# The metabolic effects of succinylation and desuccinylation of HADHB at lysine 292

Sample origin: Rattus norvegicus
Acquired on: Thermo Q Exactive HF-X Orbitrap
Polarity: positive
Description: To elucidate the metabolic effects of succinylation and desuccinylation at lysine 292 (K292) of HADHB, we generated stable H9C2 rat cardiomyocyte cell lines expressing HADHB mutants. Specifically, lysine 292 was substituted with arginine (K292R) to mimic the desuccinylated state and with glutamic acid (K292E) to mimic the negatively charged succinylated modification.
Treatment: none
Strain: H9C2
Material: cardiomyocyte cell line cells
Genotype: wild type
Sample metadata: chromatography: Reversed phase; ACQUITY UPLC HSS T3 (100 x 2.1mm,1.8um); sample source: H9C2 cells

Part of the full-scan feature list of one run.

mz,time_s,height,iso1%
372.737,62,2.2e6,-
128.143,62,2.1e6,-
331.002,62,2.0e6,-
130.065,62,1.7e6,-
224.885,62,1.7e6,-
276.836,62,1.6e6,-
398.761,62,1.5e6,-
212.839,62,1.3e6,-
330.754,62,1.2e6,-
204.087,62,1.2e6,-
358.821,62,1.2e6,-
432.694,62,1.2e6,-
370.741,62,1.2e6,-
151.097,62,1.1e6,-
434.739,62,1.1e6,-
376.779,62,1.1e6,-
336.839,62,1.0e6,-
354.780,62,1.0e6,-
105.070,62,9.5e5,-
256.264,62,9.3e5,-
186.076,62,8.6e5,-
113.000,63,6.2e6,-
102.092,63,4.4e6,-
88.040,63,3.3e6,-
199.169,63,3.0e6,-
316.777,63,2.1e6,-
312.781,63,2.0e6,-
316.823,63,1.9e6,-
272.795,63,1.6e6,-
116.995,63,1.5e6,-
139.076,63,1.3e6,-
198.097,63,1.2e6,-
593.157,63,1.2e6,-
219.174,63,1.1e6,-
108.045,63,9.9e5,-
195.174,63,9.8e5,-
388.711,63,9.3e5,-
146.053,63,8.9e5,-
156.964,63,8.8e5,-
436.736,63,8.7e5,-
183.081,63,7.9e6,-
117.102,63,3.4e6,-
111.081,63,2.9e6,-
217.180,63,1.4e6,-
167.106,63,1.2e6,-
291.252,63,1.1e6,-
124.059,63,1.0e6,-
143.070,63,1.0e6,-
127.039,64,8.7e6,-
139.112,64,4.0e6,-
86.061,64,3.6e6,-
129.128,64,2.2e6,-
268.104,64,2.0e6,-
152.016,64,1.5e6,-
135.081,64,1.5e6,-
174.149,64,1.2e6,-
189.160,64,1.1e6,-
96.045,64,9.5e5,-
327.008,65,5.6e6,-
129.102,65,4.1e6,-
111.117,65,3.2e6,-
137.132,65,2.8e6,-
369.352,65,2.5e6,33
116.107,65,1.5e6,-
339.967,65,1.4e6,-
149.096,65,1.3e6,-
113.096,65,1.3e6,-
111.092,65,1.3e6,-
126.055,65,1.2e6,-
140.068,65,9.0e6,-
101.060,65,7.9e6,-
194.022,65,5.7e6,-
136.022,65,5.7e6,-
445.120,65,4.8e6,-
184.059,65,3.9e6,-
85.029,65,3.9e6,-
99.044,65,3.8e6,-
81.070,65,3.8e6,-
223.064,65,3.7e6,-
127.112,65,3.4e6,-
151.112,65,3.3e6,-
143.107,65,3.2e6,-
206.040,65,2.9e6,-
113.060,65,2.8e6,-
282.010,65,2.7e6,-
129.091,65,2.7e6,-
125.096,65,2.5e6,-
202.181,65,2.4e6,-
127.076,65,2.3e6,-
155.107,65,2.2e6,-
235.170,65,1.9e6,-
280.211,65,1.9e6,-
93.070,65,1.8e6,-
171.138,65,1.5e6,-
177.164,65,1.5e6,-
123.117,65,1.4e6,-
520.140,65,1.2e6,-
121.101,65,1.1e6,-
297.083,65,1.0e6,-
173.117,65,8.8e5,-
